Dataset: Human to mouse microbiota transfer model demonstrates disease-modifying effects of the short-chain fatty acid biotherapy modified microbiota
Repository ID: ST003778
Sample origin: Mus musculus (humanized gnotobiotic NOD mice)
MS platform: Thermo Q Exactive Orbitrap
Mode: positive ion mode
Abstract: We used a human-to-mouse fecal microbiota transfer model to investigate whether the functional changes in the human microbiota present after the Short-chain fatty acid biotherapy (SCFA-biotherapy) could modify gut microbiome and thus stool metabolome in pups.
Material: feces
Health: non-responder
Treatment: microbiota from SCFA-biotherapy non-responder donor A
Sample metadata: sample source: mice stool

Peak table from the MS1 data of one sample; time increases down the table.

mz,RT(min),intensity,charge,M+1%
302.1435,21.48,3.6e6,-,-
259.1407,21.48,3.4e6,-,-
437.1406,21.48,2.7e6,-,-
240.1234,21.48,1.4e6,-,-
377.1187,21.48,1.2e6,-,-
405.1872,21.50,2.9e6,-,-
237.1238,21.51,3.1e6,-,-
454.2037,21.51,2.8e6,-,-
390.1908,21.51,2.5e6,-,-
303.1843,21.51,2.3e6,-,-
124.0760,21.51,1.7e6,-,-
300.1451,21.51,1.4e6,-,-
97.9915,21.53,5.0e6,-,-
448.2089,21.53,2.0e6,-,-
229.1664,21.55,4.8e6,-,-
330.1546,21.55,3.3e6,-,-
194.1392,21.55,2.0e6,-,-
329.1525,21.56,6.4e6,-,-
345.1660,21.56,6.3e6,-,-
406.1334,21.56,2.7e6,-,-
180.0873,21.56,2.3e6,-,-
280.1293,21.56,2.0e6,-,-
363.1529,21.56,1.7e6,-,-
162.0765,21.56,1.7e6,-,-
141.1138,21.56,1.6e6,-,-
177.1239,21.56,1.5e6,-,-
393.1875,21.58,4.0e6,1,21
343.1989,21.58,3.9e6,1,19
307.1492,21.58,2.1e6,2,40
328.1550,21.58,1.8e6,-,-
262.1765,21.58,1.7e6,-,-
311.1415,21.59,3.3e6,1,26
303.1271,21.59,2.9e6,-,-
238.1359,21.59,2.4e6,-,-
315.6536,21.59,2.2e6,-,-
286.1406,21.59,1.3e6,-,-
246.1456,21.59,1.3e6,-,-
375.1759,21.61,4.1e6,-,-
303.1915,21.61,3.6e6,-,-
303.2018,21.61,1.7e6,-,-
252.1345,21.62,3.0e6,-,-
259.1767,21.62,1.7e6,-,-
419.2152,21.64,1.9e6,-,-
186.1244,21.66,1.7e6,-,-
192.6164,21.66,1.4e6,-,-
329.1846,21.67,2.7e6,1,15
167.1184,21.67,2.6e6,-,-
274.1398,21.69,6.1e6,-,-
211.1447,21.70,2.2e6,-,-
421.1824,21.70,1.4e6,-,-
423.1982,21.72,5.8e6,1,22
264.1446,21.72,1.3e6,-,-
266.1240,21.73,2.1e6,-,-
181.1341,21.75,4.3e6,-,-
270.1338,21.77,2.8e6,-,-
254.1503,21.77,2.3e6,-,-
144.1023,21.77,1.8e6,-,-
117.1025,21.78,3.4e6,-,-
152.0921,21.78,3.3e6,1,9
354.1819,21.78,2.9e6,-,-
247.1294,21.81,1.7e6,-,-
139.0182,21.83,3.6e6,-,-
189.1241,21.83,2.1e6,-,-
216.1349,21.85,1.6e6,-,-
123.0406,21.86,4.2e6,-,-
214.1081,21.86,3.9e6,1,15
260.1496,21.86,3.4e6,-,-
135.0919,21.86,3.0e6,-,-
318.1541,21.86,1.4e6,-,-
332.1710,21.88,1.7e6,-,-
249.1241,21.88,1.7e6,-,-
198.1131,21.89,1.2e6,-,-
182.1029,21.91,5.0e6,-,-
453.1352,21.91,2.0e6,-,-
313.1395,21.92,1.3e6,-,-
216.1236,21.96,1.4e6,-,-
327.1365,21.97,1.7e6,1,24
154.0866,21.97,1.5e6,-,-
271.1290,22.02,2.6e6,-,-
422.1282,22.02,2.2e6,-,-
409.1822,22.02,1.6e6,-,-
440.1965,22.02,1.5e6,-,-
302.1602,22.02,1.2e6,-,-
189.1351,22.04,6.0e6,1,11
345.1469,22.04,3.1e6,1,25
379.1765,22.07,4.1e6,1,18
303.0817,22.07,1.7e6,-,-
215.1507,22.08,2.7e6,-,-
275.1719,22.10,3.0e6,-,-
229.1290,22.10,1.3e6,-,-
244.1185,22.11,1.5e6,-,-
168.1135,22.11,1.2e6,-,-
337.1714,22.13,2.2e6,-,-
146.1656,22.13,1.3e6,-,-
358.2009,22.18,3.4e6,1,14
180.6346,22.18,1.2e6,-,-
226.0870,22.19,2.7e6,-,-
148.1103,22.19,2.3e6,-,-
309.1666,22.19,1.9e6,-,-
191.0772,22.19,1.6e6,-,-
